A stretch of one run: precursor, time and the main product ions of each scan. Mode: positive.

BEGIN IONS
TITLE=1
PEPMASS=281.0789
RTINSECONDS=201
281.077 100
279.163 31
165.134 22
159.003 19
177.010 18
200.127 17
250.132 17
191.120 15
263.123 15
264.143 15
145.019 14
211.080 14
131.084 14
263.143 13
209.133 13
145.103 12
240.105 12
245.075 12
120.084 11
93.070 11
209.085 11
220.987 11
END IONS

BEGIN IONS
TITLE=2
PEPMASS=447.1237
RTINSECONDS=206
447.126 100
83.048 27
377.054 19
85.027 15
237.028 13
271.063 13
127.044 12
341.035 12
435.151 12
395.058 11
153.020 10
315.141 9
333.021 8
274.050 8
217.055 7
383.676 7
185.010 7
433.070 6
267.204 6
287.077 6
344.024 6
366.332 6
END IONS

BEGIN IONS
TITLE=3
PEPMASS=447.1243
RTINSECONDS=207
447.125 100
395.070 19
83.047 14
287.093 12
259.099 12
341.030 11
235.053 7
149.006 7
215.033 7
302.070 7
151.193 7
162.994 7
303.088 7
150.065 7
326.017 7
260.091 7
286.125 7
249.138 6
251.013 6
294.085 6
410.145 6
431.117 6
END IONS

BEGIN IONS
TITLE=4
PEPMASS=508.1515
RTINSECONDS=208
177.055 100
145.031 20
281.082 17
345.095 15
251.068 14
178.058 8
117.038 7
337.054 6
209.175 6
150.101 5
355.177 5
179.059 5
180.066 5
146.031 4
177.018 4
241.066 4
145.103 4
118.035 4
252.023 4
508.150 4
271.249 4
506.110 4
END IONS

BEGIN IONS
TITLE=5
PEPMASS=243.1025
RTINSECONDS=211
243.105 100
131.049 87
189.054 62
201.058 49
159.043 27
171.043 22
190.057 21
117.072 17
161.038 16
187.080 16
210.023 16
210.078 15
131.028 14
197.042 12
187.042 12
172.055 11
197.095 11
132.055 11
139.039 11
212.085 11
111.115 10
143.050 10
END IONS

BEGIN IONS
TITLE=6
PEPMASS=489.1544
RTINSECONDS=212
177.056 100
242.084 26
145.030 23
489.154 21
480.143 16
377.057 11
178.057 11
85.030 7
83.051 6
467.165 6
376.666 6
259.097 6
241.078 6
397.815 5
221.151 5
245.101 5
94.074 4
135.116 4
487.219 4
105.069 4
263.071 4
349.145 4
END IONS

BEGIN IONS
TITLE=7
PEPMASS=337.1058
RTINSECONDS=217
337.104 100
326.142 11
315.170 10
119.085 10
110.979 9
312.926 9
276.910 9
210.089 9
248.129 8
85.067 8
296.938 7
247.075 7
305.107 7
119.050 7
222.096 7
234.148 7
259.902 7
271.022 7
298.861 7
317.931 7
98.977 6
243.054 6
END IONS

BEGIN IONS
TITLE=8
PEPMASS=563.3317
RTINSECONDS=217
563.333 100
207.061 22
337.111 20
143.072 14
205.124 11
259.096 10
251.130 10
175.041 9
215.110 9
233.114 8
318.099 7
187.111 7
304.153 7
177.051 7
85.026 6
160.071 6
105.034 5
285.082 5
449.170 5
125.057 5
167.114 5
293.149 5
END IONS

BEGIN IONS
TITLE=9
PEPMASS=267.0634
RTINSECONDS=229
267.064 100
184.077 20
208.110 17
181.061 16
203.011 13
229.095 13
251.032 11
110.976 10
214.995 9
231.930 9
84.961 9
217.062 9
244.061 9
246.138 9
251.124 9
119.080 8
98.975 8
160.975 8
165.119 7
231.054 7
247.239 7
115.017 7
END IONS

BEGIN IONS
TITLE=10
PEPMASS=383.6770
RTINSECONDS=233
383.677 100
374.674 13
368.672 7
375.174 6
369.678 3
361.177 2
369.171 2
354.673 2
360.685 2
375.678 1
312.131 1
313.135 1
268.099 1
271.124 1
376.680 1
147.040 1
226.095 1
298.134 1
370.181 1
240.101 1
290.140 1
136.076 1
END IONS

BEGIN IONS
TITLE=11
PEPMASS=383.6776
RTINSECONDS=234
383.677 100
374.672 16
368.675 5
375.170 5
369.177 3
313.146 2
376.682 2
375.674 2
298.140 2
369.681 2
370.180 1
177.100 1
234.092 1
193.063 1
354.672 1
136.082 1
332.131 1
234.122 1
289.130 1
243.935 1
239.121 1
360.675 1
END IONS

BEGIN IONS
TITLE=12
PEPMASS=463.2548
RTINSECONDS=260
341.196 100
323.183 49
305.175 26
359.210 24
161.133 19
342.199 18
179.144 15
197.152 10
324.190 8
237.151 6
127.040 6
225.148 6
137.133 4
287.165 4
119.084 4
135.118 4
151.078 4
288.171 4
109.027 3
97.065 3
133.100 3
360.203 3
END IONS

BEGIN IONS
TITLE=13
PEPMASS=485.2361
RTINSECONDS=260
485.236 100
399.199 75
400.206 18
339.179 7
382.199 6
468.393 3
241.129 2
259.090 2
381.190 2
401.204 2
113.097 2
226.043 2
269.747 2
85.029 2
220.102 2
109.027 2
128.049 2
366.110 2
371.055 2
223.076 2
279.150 2
399.133 2
END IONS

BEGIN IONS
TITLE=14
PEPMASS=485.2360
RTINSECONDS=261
485.237 100
399.202 92
400.202 11
401.196 9
259.097 8
464.872 7
468.164 7
219.190 6
337.070 6
339.176 6
420.215 6
428.856 6
416.843 6
430.839 6
203.177 5
351.884 5
382.195 5
446.863 5
459.294 5
336.067 5
126.975 5
267.082 5
END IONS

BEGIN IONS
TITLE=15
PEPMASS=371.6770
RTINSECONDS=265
371.677 100
349.663 13
340.665 6
327.159 4
348.677 3
350.164 3
326.665 3
286.086 3
254.081 2
293.120 2
349.191 2
329.656 2
322.167 2
129.059 2
322.872 2
354.880 2
233.114 2
362.671 2
255.123 2
158.064 2
218.071 2
173.139 1
END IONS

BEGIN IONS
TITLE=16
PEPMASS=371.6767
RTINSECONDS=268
371.678 100
343.082 50
327.164 30
349.671 21
299.056 21
344.071 20
340.660 16
177.057 14
358.098 14
350.103 13
272.053 12
361.132 12
251.101 12
187.081 11
183.060 11
300.104 10
328.164 10
81.071 10
281.162 10
322.163 10
360.100 10
200.051 10
END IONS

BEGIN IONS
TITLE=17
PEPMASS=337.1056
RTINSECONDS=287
337.105 100
282.093 31
284.795 11
211.056 10
233.090 9
294.913 8
293.691 8
335.225 8
259.091 7
319.109 7
111.080 6
215.893 6
268.901 6
294.102 6
301.182 6
175.078 5
255.090 5
125.093 5
177.053 5
199.977 5
335.151 5
219.087 4
END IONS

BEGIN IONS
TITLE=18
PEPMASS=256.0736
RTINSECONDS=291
229.047 100
218.036 63
227.072 48
216.930 45
180.018 44
234.943 44
252.953 38
201.059 36
241.046 36
189.054 35
185.054 33
217.049 33
211.046 27
195.141 26
191.023 26
181.032 24
215.992 24
240.058 24
178.036 23
195.087 23
243.060 23
199.073 23
END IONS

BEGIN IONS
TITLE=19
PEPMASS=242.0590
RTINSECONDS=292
189.055 100
190.021 27
212.035 25
145.070 22
218.125 22
131.046 19
201.052 18
240.057 18
221.044 17
140.963 16
169.066 16
223.035 15
121.025 15
204.020 13
159.106 13
219.252 13
180.952 12
231.055 12
187.046 12
188.071 11
213.019 11
157.061 10
END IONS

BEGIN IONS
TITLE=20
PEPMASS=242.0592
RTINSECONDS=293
175.039 100
201.051 93
159.043 85
212.032 84
213.029 84
131.051 82
219.038 80
204.022 77
228.048 75
189.003 66
214.104 59
235.034 56
231.039 54
185.910 49
202.095 49
181.010 44
190.029 41
222.018 41
189.035 39
173.066 38
153.070 36
155.061 33
END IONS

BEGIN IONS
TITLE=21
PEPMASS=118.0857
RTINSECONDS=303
118.086 100
99.006 9
END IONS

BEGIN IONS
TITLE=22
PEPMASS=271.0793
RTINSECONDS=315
246.063 100
233.034 90
251.044 76
241.935 73
107.086 61
242.053 61
256.264 61
262.041 58
226.029 54
198.019 53
167.051 51
241.023 51
269.065 51
252.062 49
190.969 47
247.003 47
220.017 46
227.040 46
251.810 46
152.064 44
102.090 41
106.081 41
END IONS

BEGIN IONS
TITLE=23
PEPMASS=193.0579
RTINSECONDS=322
170.042 100
179.045 54
193.060 45
161.039 23
184.063 15
117.016 10
186.070 10
182.050 9
143.025 8
173.043 8
148.111 8
181.032 8
161.064 7
136.964 7
146.034 7
114.970 6
188.971 6
128.059 6
170.002 6
178.065 6
162.052 6
167.046 6
END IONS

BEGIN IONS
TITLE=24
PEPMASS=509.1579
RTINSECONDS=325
281.080 100
251.072 47
299.088 29
282.085 21
269.078 18
303.057 10
252.071 10
395.121 8
211.074 8
349.052 8
251.030 8
229.082 7
292.899 7
379.040 7
285.044 6
491.656 6
275.075 6
381.116 6
476.652 5
270.080 5
292.094 5
444.734 5
END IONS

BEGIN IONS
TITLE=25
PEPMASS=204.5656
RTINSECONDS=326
193.059 100
192.038 62
152.034 36
105.065 16
131.976 16
173.066 14
184.053 13
155.098 13
178.058 12
197.054 12
202.955 10
163.024 10
185.064 9
187.059 9
95.085 9
174.036 9
184.958 7
186.068 6
158.998 6
203.049 6
160.051 5
END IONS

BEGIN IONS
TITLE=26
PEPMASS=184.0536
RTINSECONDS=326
161.038 100
179.048 61
170.042 41
182.051 24
152.031 23
184.054 17
155.084 9
173.050 9
129.070 7
125.984 6
142.046 6
146.000 6
162.038 6
175.051 6
84.961 5
131.971 5
149.038 5
163.034 5
177.980 5
133.043 4
143.967 4
154.075 4
END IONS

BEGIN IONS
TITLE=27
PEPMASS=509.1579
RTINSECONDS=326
281.078 100
299.090 37
251.068 34
282.080 17
269.079 12
266.070 6
300.086 4
229.089 3
271.199 3
351.262 3
283.090 3
277.176 3
401.049 3
303.070 3
322.116 3
248.939 3
380.114 2
188.042 2
275.071 2
331.061 2
270.937 2
300.927 2
END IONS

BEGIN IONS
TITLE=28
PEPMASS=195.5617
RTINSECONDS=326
170.042 100
161.037 82
179.046 35
193.060 32
182.053 19
152.032 13
143.024 11
184.054 8
173.047 8
124.038 6
157.062 6
191.054 6
132.033 4
193.023 4
123.014 3
156.045 3
170.073 3
171.964 3
168.053 3
169.061 3
121.073 2
181.889 2
END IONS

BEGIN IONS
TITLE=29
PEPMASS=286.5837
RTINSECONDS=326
275.076 100
266.070 76
257.064 33
229.086 30
273.071 14
183.081 13
155.086 12
211.075 10
213.054 9
278.083 7
175.044 7
165.069 6
170.040 6
285.045 6
284.082 5
230.085 4
217.050 4
267.036 4
230.053 4
254.058 3
169.054 3
276.081 3
END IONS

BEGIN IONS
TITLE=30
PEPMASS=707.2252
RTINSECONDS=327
251.068 100
476.140 40
269.079 31
371.105 28
479.147 24
266.070 15
252.072 14
380.111 10
257.065 9
362.102 8
477.142 8
275.074 6
480.149 6
372.110 5
270.081 3
229.087 3
303.058 2
248.060 2
285.045 2
381.112 2
292.096 2
476.075 2
END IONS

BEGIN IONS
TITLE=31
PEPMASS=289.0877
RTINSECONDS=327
275.076 100
266.071 88
257.066 40
229.085 20
251.067 15
267.075 11
276.085 8
175.040 7
278.080 7
211.076 6
285.044 6
266.292 6
213.052 6
248.057 6
287.088 6
161.036 5
168.057 4
258.067 4
284.084 4
165.071 4
289.086 3
183.081 3
END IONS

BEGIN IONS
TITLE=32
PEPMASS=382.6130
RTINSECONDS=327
371.105 100
266.069 45
380.110 31
275.074 21
257.066 20
303.053 14
362.107 12
229.088 11
175.039 7
372.107 5
285.048 5
248.061 5
267.059 4
161.040 4
251.062 4
183.079 4
304.054 3
371.323 3
276.077 3
268.067 3
321.065 3
380.058 3
END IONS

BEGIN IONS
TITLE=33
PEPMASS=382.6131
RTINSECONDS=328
371.105 100
266.072 56
380.110 37
362.100 27
257.066 17
175.041 17
372.104 16
275.072 15
229.088 14
321.067 12
185.063 7
285.044 6
303.051 6
313.131 6
165.065 6
248.045 6
187.074 5
213.052 5
159.043 5
371.748 5
267.040 5
305.062 5
END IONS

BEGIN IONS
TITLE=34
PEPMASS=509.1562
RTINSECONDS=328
281.081 100
251.066 31
299.090 25
269.081 19
229.084 9
300.097 9
282.090 8
371.100 8
298.915 5
322.103 5
285.042 4
283.071 4
253.069 4
406.856 3
434.949 3
161.059 3
266.738 3
393.113 3
464.844 3
181.069 3
283.146 3
309.019 3
END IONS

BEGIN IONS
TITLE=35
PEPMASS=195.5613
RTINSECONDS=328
170.042 100
161.038 94
193.059 91
179.048 67
152.033 38
182.054 23
184.054 18
191.063 17
174.978 10
173.047 7
142.045 6
147.041 5
171.038 5
155.060 5
171.089 5
148.029 4
161.126 4
124.040 4
129.019 4
152.061 4
162.034 4
137.012 4
END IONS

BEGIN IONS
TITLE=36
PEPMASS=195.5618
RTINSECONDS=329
193.058 100
161.038 68
170.043 67
182.049 39
179.047 34
184.053 24
152.032 22
174.974 10
135.041 7
194.061 6
185.066 6
147.039 5
155.040 5
133.054 5
149.806 5
166.054 5
192.057 5
128.066 5
175.015 5
192.988 5
193.156 5
166.070 4
END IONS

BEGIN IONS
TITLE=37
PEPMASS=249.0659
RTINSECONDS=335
229.030 100
226.052 29
168.008 29
220.031 28
247.059 27
235.054 27
198.963 24
158.014 23
219.033 22
218.039 21
227.031 21
236.778 21
210.044 20
246.045 20
188.119 20
161.138 19
209.120 19
162.103 16
191.012 16
238.037 16
216.917 15
133.064 14
END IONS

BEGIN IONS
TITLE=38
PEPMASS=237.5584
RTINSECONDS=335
219.036 100
235.062 75
188.027 73
226.050 67
230.047 54
105.068 47
153.016 35
182.027 34
211.031 34
201.831 33
210.257 31
115.049 30
183.021 30
235.004 30
206.029 29
220.180 29
234.895 27
121.028 24
199.076 23
210.016 23
228.046 23
106.852 22
END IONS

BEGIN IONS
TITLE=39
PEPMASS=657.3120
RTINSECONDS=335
657.307 100
453.211 15
413.181 13
227.090 7
245.139 6
359.114 4
169.086 3
454.204 3
209.079 3
415.176 3
436.757 2
543.033 2
247.148 2
227.063 2
499.854 2
398.185 2
337.087 2
385.356 2
312.885 2
169.041 2
267.126 2
299.273 2
END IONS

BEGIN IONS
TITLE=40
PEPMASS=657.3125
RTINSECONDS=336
657.307 100
453.213 10
413.176 10
227.090 3
267.123 3
337.112 3
245.138 3
580.984 3
362.848 3
623.776 3
397.096 3
651.983 2
396.848 2
451.107 2
543.437 2
558.805 2
129.051 2
169.092 2
468.838 2
89.059 2
261.035 2
412.119 2
END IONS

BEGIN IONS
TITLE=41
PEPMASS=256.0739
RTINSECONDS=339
229.053 100
252.949 80
202.029 58
227.039 57
227.073 50
244.084 50
249.951 44
201.054 42
233.063 41
205.053 40
234.955 37
218.040 36
177.052 35
202.066 31
161.058 30
203.072 28
159.034 28
207.013 28
250.043 27
203.022 26
97.989 25
245.009 25
END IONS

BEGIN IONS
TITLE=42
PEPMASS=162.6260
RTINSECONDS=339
107.086 100
95.065 58
120.082 38
149.108 36
119.057 33
106.064 25
END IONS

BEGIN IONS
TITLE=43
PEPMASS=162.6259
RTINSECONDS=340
109.013 100
93.069 88
125.940 85
147.091 85
149.037 60
107.087 58
98.990 55
119.908 55
118.059 43
121.090 40
END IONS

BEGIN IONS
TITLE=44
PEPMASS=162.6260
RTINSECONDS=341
81.071 100
147.091 100
137.057 84
138.030 68
95.048 57
148.105 57
159.096 57
147.066 50
161.040 41
132.087 27
END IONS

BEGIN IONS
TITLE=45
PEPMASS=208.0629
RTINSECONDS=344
185.049 100
162.005 43
208.066 37
194.055 23
206.061 21
203.050 18
125.985 16
197.052 15
194.998 14
84.961 13
194.031 12
142.029 12
176.042 11
167.037 11
147.001 10
150.102 10
174.986 10
114.971 10
176.977 10
199.011 10
116.062 8
143.998 8
END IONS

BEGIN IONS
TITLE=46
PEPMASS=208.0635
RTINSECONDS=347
185.048 100
194.053 72
176.043 26
199.064 15
84.959 12
185.024 12
170.021 10
172.055 10
197.057 10
156.968 7
200.045 7
205.063 7
164.037 6
160.051 6
124.092 6
161.056 6
168.062 6
176.978 6
183.084 6
189.165 6
194.008 5
128.060 5
END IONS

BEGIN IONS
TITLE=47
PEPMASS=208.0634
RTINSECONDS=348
185.048 100
194.052 60
143.997 29
197.053 29
208.062 21
125.985 20
167.040 20
176.044 20
198.066 20
161.021 19
163.052 17
121.069 17
84.957 13
128.955 13
206.074 13
125.098 12
185.221 12
162.011 11
188.052 11
146.950 11
184.964 11
192.017 10
END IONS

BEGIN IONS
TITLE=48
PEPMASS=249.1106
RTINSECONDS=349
249.109 100
210.919 13
178.050 12
115.961 11
229.086 9
194.902 8
END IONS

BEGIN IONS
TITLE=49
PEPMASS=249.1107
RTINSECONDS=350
249.111 100
200.957 10
171.100 10
203.027 9
229.921 9
191.082 8
131.087 8
178.998 8
230.083 8
182.934 8
244.053 8
235.056 7
207.986 7
145.104 7
232.927 7
159.118 6
219.173 6
81.068 6
138.963 6
216.765 5
206.078 5
END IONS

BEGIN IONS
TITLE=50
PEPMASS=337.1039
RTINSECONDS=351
337.107 100
294.921 31
211.059 10
262.867 10
302.910 9
292.955 8
202.166 8
312.924 8
140.068 7
209.067 7
314.206 7
284.340 7
80.947 6
295.919 6
311.126 6
320.857 6
90.977 6
153.014 6
207.017 6
278.903 6
334.887 6
229.091 5
END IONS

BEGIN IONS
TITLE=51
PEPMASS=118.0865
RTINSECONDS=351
118.087 100
78.985 7
END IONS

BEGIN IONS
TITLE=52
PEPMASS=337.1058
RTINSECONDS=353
337.110 100
312.934 11
301.908 11
316.880 11
305.093 10
248.950 9
263.879 9
308.917 9
294.921 8
315.168 7
335.236 7
304.907 6
319.891 6
294.867 6
93.070 6
259.036 6
291.254 6
303.103 6
325.090 6
332.857 6
333.939 6
301.047 5
END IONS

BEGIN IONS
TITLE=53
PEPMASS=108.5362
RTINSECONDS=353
89.010 100
96.010 80
87.004 71
END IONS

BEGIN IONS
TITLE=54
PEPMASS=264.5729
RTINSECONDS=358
226.037 100
167.022 84
244.035 83
245.053 60
180.950 52
121.032 43
200.925 37
220.032 36
133.968 35
234.029 35
246.972 35
244.223 32
155.975 31
252.044 30
234.124 28
203.030 27
204.013 27
247.042 27
243.052 26
182.023 24
194.989 24
234.053 24
END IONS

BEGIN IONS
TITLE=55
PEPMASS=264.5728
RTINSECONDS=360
262.068 100
226.030 95
253.060 87
234.044 82
203.030 77
250.066 71
254.082 61
244.020 60
212.035 46
217.029 46
241.059 45
250.984 44
245.049 43
218.048 40
230.934 39
249.162 39
248.029 37
181.929 36
208.905 35
235.008 33
190.057 32
132.054 31
END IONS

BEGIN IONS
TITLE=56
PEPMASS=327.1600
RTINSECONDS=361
327.164 100
285.112 23
259.099 21
271.091 20
241.060 14
255.154 13
155.086 12
297.111 12
251.911 12
296.773 11
207.190 10
229.048 10
239.067 9
118.071 9
169.063 9
176.062 9
223.133 8
233.181 8
217.960 8
243.105 8
123.112 7
209.096 7
END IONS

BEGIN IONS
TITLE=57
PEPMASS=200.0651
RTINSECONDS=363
177.048 100
168.044 71
176.979 50
186.055 46
176.043 26
186.030 24
155.044 23
158.003 21
171.048 21
194.994 17
168.132 16
150.024 16
131.049 15
183.812 14
159.037 13
176.839 13
188.968 13
194.054 13
129.993 12
147.022 12
125.005 12
141.958 12
END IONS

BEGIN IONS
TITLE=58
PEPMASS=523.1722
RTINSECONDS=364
265.084 100
281.081 16
266.086 14
299.091 7
282.083 6
279.080 3
288.084 2
399.122 2
267.094 2
333.063 1
297.094 1
400.118 1
300.096 1
169.064 1
END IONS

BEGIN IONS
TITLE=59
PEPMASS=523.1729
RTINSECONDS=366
265.084 100
281.077 26
266.086 17
299.095 6
260.105 3
261.105 3
259.103 3
262.108 3
267.094 3
262.187 3
333.062 3
282.083 3
205.052 2
521.646 2
417.125 2
296.091 2
401.111 2
416.117 2
521.145 2
266.056 2
279.064 2
283.099 2
END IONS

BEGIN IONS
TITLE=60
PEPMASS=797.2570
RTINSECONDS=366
281.079 100
539.168 30
299.090 29
282.082 16
540.171 9
300.095 4
416.121 2
536.160 2
536.653 2
537.161 1
299.041 1
296.079 1
541.170 1
283.084 1
322.109 1
333.066 1
END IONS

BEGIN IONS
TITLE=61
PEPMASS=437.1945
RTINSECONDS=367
437.191 100
259.096 32
412.999 13
435.138 9
315.085 8
427.101 8
403.023 7
415.003 7
237.988 7
416.110 7
213.999 6
214.922 6
148.073 6
355.903 6
217.055 6
408.128 6
287.068 6
414.014 6
354.893 5
427.053 5
311.824 5
435.316 5
END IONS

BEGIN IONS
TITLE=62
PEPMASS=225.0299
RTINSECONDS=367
141.014 100
211.020 54
212.020 23
202.013 15
214.024 14
199.953 10
203.013 9
128.017 7
137.015 7
213.990 7
209.034 7
143.979 6
181.989 6
222.008 6
214.115 6
178.053 6
188.044 6
105.033 5
179.997 5
215.939 5
223.025 5
113.962 5
END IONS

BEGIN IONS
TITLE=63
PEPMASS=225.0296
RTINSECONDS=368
141.015 100
202.015 87
211.019 49
203.011 25
212.016 18
214.017 14
215.022 12
135.021 12
202.256 8
183.985 7
180.054 7
223.032 7
138.034 6
219.994 6
201.073 6
140.034 6
142.020 6
180.998 6
219.065 5
210.931 5
218.965 5
175.994 5
END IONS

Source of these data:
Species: Citrus sinensis
MS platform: maXis 4G
Preparation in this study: Plant tissue extracted with ethanol; LC-MS on a Bruker maXis 4G QTOF, samples run in plates.
Run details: strain: Parson Brown; genotype: rootstock: Sour Orange; material: Leaf; hlb disease rating: 4.5; health: Sick
Dataset: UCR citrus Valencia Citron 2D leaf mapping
